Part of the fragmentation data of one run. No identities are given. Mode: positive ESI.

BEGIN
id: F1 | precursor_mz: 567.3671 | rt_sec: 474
90.066/41
110.113/27
118.982/28
183.130/31
187.990/24
193.120/30
231.056/23
244.038/25
257.998/22
269.069/36
275.158/23
277.176/400
278.182/167
279.190/49
289.178/25
295.252/32
310.308/47
326.165/32
327.162/253
328.163/45
329.173/89
385.791/26
401.322/31
445.313/42
446.299/22
479.399/21
511.278/27
525.319/31
526.324/27
529.456/22
533.414/23
536.916/24
551.423/37
552.438/26
564.489/24
567.368/999
END

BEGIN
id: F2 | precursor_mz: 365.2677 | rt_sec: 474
101.059/164
145.098/90
167.139/150
192.182/193
211.202/222
257.224/150
281.226/125
283.178/195
307.236/116
323.293/204
337.892/164
349.314/179
363.208/45
363.284/325
363.331/164
365.267/999
END

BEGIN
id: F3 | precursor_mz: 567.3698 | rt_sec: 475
118.087/28
129.997/22
177.111/30
181.061/27
227.032/27
268.969/28
275.124/26
277.001/26
277.178/639
278.185/98
279.193/70
279.218/37
288.014/50
291.149/21
305.161/34
307.078/21
311.317/25
313.181/32
315.942/33
326.153/23
327.159/280
328.164/69
329.180/63
333.255/23
343.927/30
379.205/60
381.223/34
436.007/22
445.011/26
525.314/46
529.122/24
551.499/22
556.572/36
565.349/61
565.404/25
567.369/999
END

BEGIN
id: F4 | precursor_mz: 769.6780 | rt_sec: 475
164.983/59
165.939/33
165.982/37
168.965/31
178.999/346
180.983/39
183.138/36
194.999/61
197.007/105
198.989/109
210.990/60
214.979/32
217.165/41
228.973/34
236.028/32
238.088/44
250.084/41
260.005/40
262.088/32
270.282/33
281.096/46
304.016/38
348.155/43
363.290/36
365.302/39
397.277/33
417.265/32
436.272/33
450.296/36
477.347/41
500.221/35
521.187/43
594.334/34
749.481/37
767.510/47
769.674/999
END

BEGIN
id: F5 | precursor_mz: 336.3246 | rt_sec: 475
109.104/181
123.108/113
137.131/209
139.110/211
142.119/214
170.149/171
193.206/231
200.105/143
212.197/86
235.244/181
266.242/131
279.270/176
288.016/164
309.334/43
319.294/999
336.329/856
END

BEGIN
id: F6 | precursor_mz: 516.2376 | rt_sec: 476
138.005/53
147.121/52
177.055/57
179.103/58
183.180/45
185.032/63
187.020/194
188.009/51
195.138/369
214.029/61
227.020/45
228.044/50
255.231/62
260.018/140
268.228/46
276.189/46
276.256/51
287.037/61
288.017/221
304.009/999
305.012/108
306.027/160
310.082/47
313.017/144
331.027/245
332.026/46
347.151/288
349.299/52
384.294/53
403.321/45
421.262/46
472.188/144
483.382/44
499.209/554
500.218/235
501.202/64
END

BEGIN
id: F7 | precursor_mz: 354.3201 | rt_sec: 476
82.040/63
95.084/75
97.045/102
103.059/73
103.076/60
113.080/126
117.073/195
127.093/77
132.094/90
141.108/80
142.121/99
169.138/85
187.125/89
215.178/51
246.970/67
249.185/73
251.272/59
273.219/70
284.133/89
295.281/77
297.176/93
303.261/87
310.309/50
313.297/226
314.265/54
314.292/121
328.057/72
331.303/729
332.303/340
333.925/83
336.341/222
337.285/66
352.273/95
352.301/116
352.354/59
354.322/999
END

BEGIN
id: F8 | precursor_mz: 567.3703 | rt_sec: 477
97.101/86
98.103/90
102.990/81
120.998/60
121.998/61
135.077/64
193.155/70
194.028/108
200.186/67
205.197/82
211.024/70
212.037/66
227.132/73
235.117/59
255.207/96
270.167/74
277.178/700
278.178/185
303.176/71
306.863/54
313.182/107
318.201/66
327.160/438
328.156/59
329.128/61
345.922/126
379.221/113
380.217/109
381.220/111
498.438/65
508.226/57
529.423/67
543.759/102
546.386/103
549.397/55
567.367/999
END

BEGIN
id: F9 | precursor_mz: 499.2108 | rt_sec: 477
115.111/32
117.092/29
143.075/42
171.017/24
176.056/25
177.130/35
183.045/25
189.173/26
201.002/31
225.021/24
227.043/50
256.042/23
258.007/59
259.202/28
260.028/24
287.034/23
288.021/84
290.009/30
304.010/999
304.205/25
305.016/244
306.009/128
311.123/30
313.013/142
316.024/30
329.177/38
331.021/96
355.278/22
397.328/24
463.349/35
464.364/26
465.403/34
472.195/125
475.406/31
497.340/84
497.403/25
END

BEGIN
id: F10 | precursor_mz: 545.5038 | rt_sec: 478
109.059/37
113.095/30
123.114/111
124.121/90
165.167/63
169.195/27
183.175/95
186.954/25
193.017/40
194.018/28
207.107/28
211.026/29
237.183/35
271.168/46
283.146/29
289.197/28
323.923/28
329.185/31
346.239/28
346.276/23
363.233/27
377.224/25
379.217/33
406.370/78
407.371/38
408.379/75
472.411/245
473.418/111
474.428/191
475.418/83
475.443/89
529.390/238
530.388/34
543.408/54
543.484/46
545.506/999
END

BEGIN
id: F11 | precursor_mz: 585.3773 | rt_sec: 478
82.943/38
101.075/35
164.107/52
185.113/49
186.066/40
233.042/28
242.091/44
246.833/33
265.755/21
272.101/35
284.858/34
309.207/34
313.254/42
346.816/38
347.180/55
354.246/49
358.120/23
363.205/28
381.218/20
389.103/54
401.119/20
401.195/29
408.287/33
431.234/34
455.343/26
503.749/26
522.412/30
526.326/20
535.431/21
547.120/45
557.268/35
567.521/36
568.370/41
569.391/43
583.354/64
585.382/999
END

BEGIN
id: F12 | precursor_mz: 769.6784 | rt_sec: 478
82.946/45
162.968/40
164.986/124
165.981/39
179.000/360
180.000/79
181.004/52
194.994/110
196.864/50
197.013/75
210.989/146
212.966/35
229.000/135
232.994/48
236.024/48
249.085/39
258.103/42
259.992/47
265.958/37
271.158/44
272.219/43
281.106/58
336.122/45
342.121/38
365.214/42
371.294/46
405.057/39
418.310/44
421.308/39
435.275/99
443.309/45
483.382/43
520.370/37
521.193/37
739.232/38
769.675/999
END

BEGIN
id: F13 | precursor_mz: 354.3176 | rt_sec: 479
97.102/114
99.062/70
101.040/78
113.076/60
121.059/31
149.100/68
178.169/25
221.226/101
249.185/148
251.023/129
252.023/68
271.245/89
285.264/61
293.260/42
300.035/48
311.306/60
311.865/58
312.011/82
313.292/432
314.261/55
314.294/60
315.279/77
316.302/48
318.978/27
319.329/19
331.303/835
332.309/164
333.314/109
336.042/63
349.316/125
352.270/113
352.304/135
352.357/55
354.320/999
END

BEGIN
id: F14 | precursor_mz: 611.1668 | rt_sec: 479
82.946/37
207.035/53
223.062/390
224.065/79
225.042/111
226.045/41
226.072/34
239.098/49
250.965/115
265.017/40
266.999/378
268.003/76
268.995/74
281.048/184
282.052/69
285.007/264
286.010/116
297.083/78
299.059/138
300.063/60
341.017/191
342.017/40
355.069/999
356.068/212
357.066/140
358.061/34
359.036/64
360.024/73
371.101/982
372.102/369
373.101/140
374.089/49
429.104/35
445.114/105
445.156/34
447.117/43
END

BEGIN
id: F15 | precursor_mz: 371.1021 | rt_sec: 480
141.089/88
159.033/78
162.138/135
177.124/145
233.220/120
239.232/104
249.990/52
250.967/294
251.980/168
264.058/48
266.995/65
268.000/59
281.048/239
283.032/106
285.009/664
285.191/46
286.015/151
299.058/90
300.062/94
303.014/132
337.289/223
351.200/133
351.281/57
354.312/75
355.070/999
355.199/88
356.075/406
357.061/116
359.048/100
369.270/64
369.434/158
END

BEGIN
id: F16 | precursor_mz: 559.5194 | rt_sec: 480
97.106/9
102.987/11
123.116/82
124.120/28
165.162/9
181.155/9
194.028/9
196.139/11
207.094/20
235.207/9
279.144/10
282.295/15
291.088/9
347.144/15
375.363/9
379.218/13
403.202/20
403.241/12
404.688/10
420.377/40
421.389/25
422.396/19
423.408/15
431.101/10
458.408/9
486.431/206
487.434/63
488.442/57
515.272/9
515.327/24
516.341/11
528.793/10
530.352/11
545.504/9
555.002/9
559.520/999
END

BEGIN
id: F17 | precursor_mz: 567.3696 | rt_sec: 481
85.100/123
111.146/91
141.054/92
175.038/84
177.160/83
193.022/116
194.019/92
204.126/91
212.027/113
213.023/86
222.197/107
232.951/103
247.206/117
249.247/111
277.179/530
278.163/72
279.191/165
282.275/86
313.179/82
321.763/123
325.136/89
327.162/164
328.158/94
329.162/99
379.222/91
380.221/128
381.216/146
450.323/86
487.409/84
493.303/78
525.908/98
527.112/70
551.441/140
552.392/79
565.578/150
567.369/999
END

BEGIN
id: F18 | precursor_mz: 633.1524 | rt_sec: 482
118.084/148
125.079/123
162.996/104
193.082/150
267.272/130
287.008/130
291.073/105
310.314/38
332.022/104
344.020/76
356.078/71
358.916/99
371.098/67
374.090/84
395.308/125
418.974/118
494.149/110
534.552/135
546.322/18
555.570/89
561.428/125
588.237/143
591.346/46
593.371/69
597.485/69
614.204/64
618.115/49
630.186/150
631.189/173
631.234/59
631.470/95
631.601/102
633.149/999
END

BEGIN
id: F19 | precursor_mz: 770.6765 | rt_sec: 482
125.095/33
164.985/154
165.983/65
167.986/42
176.986/34
178.964/40
179.001/350
179.996/78
180.993/98
184.083/40
188.995/40
192.988/55
193.981/46
194.994/35
196.993/39
198.015/33
210.989/53
212.971/36
213.005/90
213.977/33
220.033/74
221.009/35
228.998/91
299.086/34
320.976/40
432.282/34
436.272/77
449.295/83
451.267/34
476.306/44
504.216/40
532.096/32
565.758/35
591.297/41
630.183/34
770.673/999
END

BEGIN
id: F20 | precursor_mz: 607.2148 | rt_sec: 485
207.989/107
208.990/22
219.003/34
227.037/28
237.157/20
349.046/33
393.014/84
394.014/21
421.014/999
422.015/179
423.014/203
565.303/197
566.308/34
605.345/28
605.410/24
605.436/20
607.217/590
END

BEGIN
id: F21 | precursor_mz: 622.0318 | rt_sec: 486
167.938/27
193.124/25
197.161/32
232.924/26
246.917/26
247.944/23
270.047/28
274.933/51
289.944/24
331.942/28
372.117/25
374.955/27
393.978/23
396.134/28
399.322/25
413.970/58
415.981/31
434.243/29
475.994/45
477.979/38
497.284/47
500.289/24
503.770/25
505.308/33
517.361/26
540.312/53
561.384/26
561.456/24
562.286/28
563.378/25
605.396/24
619.446/53
619.541/128
620.370/49
620.456/43
622.026/999
END

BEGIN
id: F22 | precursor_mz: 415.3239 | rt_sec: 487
85.102/252
99.026/118
99.119/131
105.000/431
107.006/123
120.995/591
122.005/108
123.008/315
123.114/128
125.135/362
158.106/115
179.139/136
179.177/128
183.115/131
203.166/108
215.175/116
229.121/217
230.126/120
271.165/110
275.179/138
289.183/229
290.188/118
291.197/189
292.200/217
301.141/116
329.171/134
329.254/113
358.312/159
373.249/134
377.344/128
395.392/168
397.309/275
413.220/201
413.262/327
413.327/339
415.322/999
END

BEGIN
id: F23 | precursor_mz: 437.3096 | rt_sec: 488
82.995/189
101.078/160
106.071/200
113.964/133
139.004/224
165.164/184
283.114/124
307.259/162
309.264/135
312.167/115
322.271/42
330.326/84
349.208/120
378.281/95
381.366/102
395.295/273
397.296/149
397.324/89
398.298/169
401.354/107
401.385/144
415.226/133
417.316/111
419.383/162
433.794/58
434.343/142
435.314/273
437.314/999
END

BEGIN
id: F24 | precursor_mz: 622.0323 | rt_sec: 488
113.130/44
221.128/32
222.115/33
235.088/43
240.131/42
265.949/31
267.031/44
270.009/36
289.943/128
291.152/45
299.265/34
311.215/31
317.206/43
337.190/48
341.193/48
352.955/39
354.969/42
371.965/36
373.977/31
393.977/137
395.961/41
411.984/36
415.979/47
433.400/49
456.009/57
476.990/44
490.414/38
540.012/131
558.017/75
585.461/51
606.387/54
619.405/84
619.455/71
619.493/74
619.586/31
622.028/999
END

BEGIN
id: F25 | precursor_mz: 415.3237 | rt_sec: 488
101.070/534
111.071/632
123.121/340
125.131/281
219.193/340
273.181/491
275.246/448
311.297/259
327.308/351
350.358/470
353.343/443
357.442/232
381.323/389
398.268/383
398.373/464
412.323/124
413.234/286
413.268/999
413.333/378
END

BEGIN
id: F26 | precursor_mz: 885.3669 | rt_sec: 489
91.058/195
119.084/297
183.174/127
197.102/218
215.060/148
348.126/136
351.143/134
373.319/142
377.047/214
408.313/127
413.315/121
428.166/144
429.161/151
457.181/127
459.309/121
463.206/125
479.326/140
487.375/202
495.142/114
531.122/132
535.289/176
565.345/125
568.339/123
576.329/138
590.389/134
649.206/214
673.433/197
730.303/150
768.278/161
769.289/134
807.318/229
808.313/185
810.063/115
882.484/159
883.096/274
885.374/999
END

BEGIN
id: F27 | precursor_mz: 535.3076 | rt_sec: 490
123.113/217
131.046/129
196.972/170
214.026/153
257.187/163
264.089/221
281.169/192
282.281/172
299.048/159
299.312/114
304.184/112
308.244/253
311.182/108
312.178/253
313.175/116
324.097/133
324.216/114
361.192/168
365.303/149
392.249/161
455.422/112
460.440/168
471.358/707
472.353/208
473.320/118
473.402/110
475.319/151
495.296/288
531.492/108
532.337/317
532.445/174
532.952/127
533.338/217
533.379/364
533.524/321
535.306/999
END

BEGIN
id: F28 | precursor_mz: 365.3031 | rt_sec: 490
85.103/105
137.131/118
139.144/158
162.136/78
175.143/105
205.196/122
221.226/87
249.261/109
269.232/57
285.151/136
306.313/55
309.205/55
321.202/76
325.303/83
330.319/58
345.314/80
346.324/161
346.886/74
347.328/86
349.347/57
363.243/86
363.285/396
363.315/99
363.363/126
365.303/999
END

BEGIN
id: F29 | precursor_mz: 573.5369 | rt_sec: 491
123.116/79
136.091/57
161.096/57
179.146/39
192.064/49
238.178/37
250.241/53
260.208/46
269.177/42
270.114/42
278.180/66
285.243/37
290.185/37
315.183/43
335.194/34
345.208/49
415.199/45
432.383/40
434.411/67
470.401/39
480.369/35
498.432/95
500.442/285
501.450/116
507.475/44
509.981/34
515.399/79
530.198/53
530.401/42
557.327/35
570.354/34
570.556/45
571.394/64
571.481/57
571.520/190
573.536/999
END

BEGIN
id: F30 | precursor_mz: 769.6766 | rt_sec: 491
164.984/69
166.986/21
175.130/22
178.999/250
180.001/34
180.980/83
181.984/23
194.995/65
195.997/53
196.967/36
197.014/151
210.990/25
213.006/28
214.988/57
229.000/83
237.140/27
247.007/26
249.075/52
250.084/42
264.107/20
267.088/23
268.098/36
281.107/63
300.110/34
380.163/21
396.282/23
407.343/27
418.269/20
419.271/25
435.282/53
471.357/23
477.305/27
507.417/20
578.465/30
746.013/20
769.675/999
END

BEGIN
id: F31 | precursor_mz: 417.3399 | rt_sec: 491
89.022/262
105.009/262
127.077/295
145.028/158
161.133/251
173.066/226
177.127/481
183.121/194
184.073/420
204.035/399
211.114/305
230.129/198
231.143/417
241.222/262
247.148/298
262.273/216
266.271/255
287.193/266
311.291/201
313.211/266
313.243/255
314.226/554
355.349/255
362.303/284
371.324/392
377.296/270
379.382/230
397.308/176
397.350/223
398.334/442
400.331/115
401.350/223
415.315/560
415.370/244
415.406/155
417.339/999
END

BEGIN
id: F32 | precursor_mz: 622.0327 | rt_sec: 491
101.070/109
121.000/48
121.103/48
137.007/53
157.047/46
167.945/65
183.173/109
211.087/51
227.894/42
249.067/44
253.104/42
262.867/44
274.927/74
290.931/68
311.941/42
331.951/44
338.347/53
375.955/64
413.989/84
424.227/56
457.986/53
463.296/42
471.368/50
473.242/42
475.336/48
494.483/46
540.008/74
541.001/41
558.015/42
561.369/47
565.352/50
567.478/51
619.415/98
619.452/65
620.450/63
622.029/999
END

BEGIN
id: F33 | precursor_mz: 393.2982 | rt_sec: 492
111.118/7
113.130/25
120.991/6
149.023/251
150.027/29
165.157/5
167.033/79
168.038/8
177.089/5
178.089/8
196.866/6
207.095/16
208.916/7
219.194/7
226.231/7
254.261/8
261.249/5
279.157/8
281.172/22
283.151/11
299.277/7
312.296/6
328.887/7
360.208/5
364.273/8
371.144/10
373.342/7
377.284/5
377.329/6
391.320/7
391.364/7
393.296/999
END

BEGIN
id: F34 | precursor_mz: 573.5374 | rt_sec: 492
101.072/226
102.075/60
102.091/42
123.082/34
123.116/98
124.124/44
162.139/31
167.010/30
169.105/25
185.113/35
208.203/27
217.189/37
271.166/25
317.956/26
321.199/27
322.275/40
335.061/26
335.272/25
376.302/27
381.337/26
389.372/30
417.262/28
434.405/41
453.241/25
457.311/36
488.233/27
498.426/70
498.480/29
500.442/115
501.447/64
532.450/33
552.969/38
556.516/41
571.394/110
571.519/108
573.532/999
END

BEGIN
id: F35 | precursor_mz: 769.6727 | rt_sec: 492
141.163/21
164.988/62
166.004/27
179.000/223
180.005/34
180.981/110
181.996/24
194.994/128
195.988/22
196.970/41
197.011/74
197.974/30
210.988/37
212.973/23
213.006/52
214.006/31
214.987/38
229.000/93
267.079/21
281.103/42
297.094/33
298.163/31
393.303/40
394.307/37
413.269/27
417.263/23
419.277/28
435.267/21
437.265/30
449.274/22
451.289/21
467.267/22
518.404/27
529.363/25
766.871/21
769.669/999
END

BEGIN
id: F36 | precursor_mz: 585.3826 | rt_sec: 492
110.071/252
111.065/106
111.094/103
112.060/123
113.070/101
114.092/179
123.114/128
158.064/115
168.105/162
235.205/111
244.836/109
249.074/101
263.071/114
275.288/151
305.135/101
343.017/109
348.328/106
383.176/109
387.023/104
401.169/112
401.215/139
402.202/195
403.296/108
413.251/181
415.289/104
418.249/115
431.239/101
431.398/150
449.319/117
473.324/125
507.418/109
514.454/270
526.375/120
583.370/178
583.422/123
585.381/999
END

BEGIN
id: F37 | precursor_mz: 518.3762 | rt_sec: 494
161.038/21
182.166/20
215.138/29
223.064/60
247.128/22
249.066/167
250.074/31
281.052/20
301.170/22
305.128/458
305.311/32
306.129/97
361.191/999
362.196/206
363.200/29
372.300/22
417.253/402
418.258/188
473.249/29
473.317/955
473.394/25
474.322/400
475.317/61
475.344/44
476.345/21
486.160/27
497.355/20
499.241/47
500.256/27
518.375/452
END

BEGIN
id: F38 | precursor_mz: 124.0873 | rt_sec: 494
123.061/56
123.096/174
123.120/66
124.037/103
124.087/999
END

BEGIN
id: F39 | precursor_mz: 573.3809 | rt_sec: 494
98.067/21
101.071/999
102.072/30
102.098/24
102.127/27
123.116/62
185.116/27
284.122/22
294.246/24
361.194/21
403.203/24
435.339/24
436.413/47
457.278/37
495.301/41
496.297/27
498.421/33
500.454/79
502.448/41
503.466/31
511.763/23
531.353/29
533.304/24
556.458/20
557.329/27
566.436/22
571.392/68
571.526/50
END

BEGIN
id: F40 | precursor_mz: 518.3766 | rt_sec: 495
223.064/79
231.172/56
249.038/106
249.067/185
250.068/61
255.065/58
277.139/63
305.129/503
306.130/279
359.277/64
361.188/851
361.288/104
362.193/335
363.201/75
391.354/71
406.186/85
417.251/445
418.254/92
419.235/104
420.279/94
441.369/88
443.225/84
444.184/119
445.144/62
473.314/999
474.323/529
475.312/226
479.254/63
499.225/87
500.238/97
500.411/57
503.097/79
515.331/281
516.327/224
516.398/54
518.376/452
END

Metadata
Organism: Homo sapiens
Mass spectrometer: maXis
Method: C18 reverse phase, ESI positive, maXis
Dentition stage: Mixed
Clinical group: healthy, caries free
Extract: methanol-water (4:1)
Material: saliva
Data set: Children Saliva
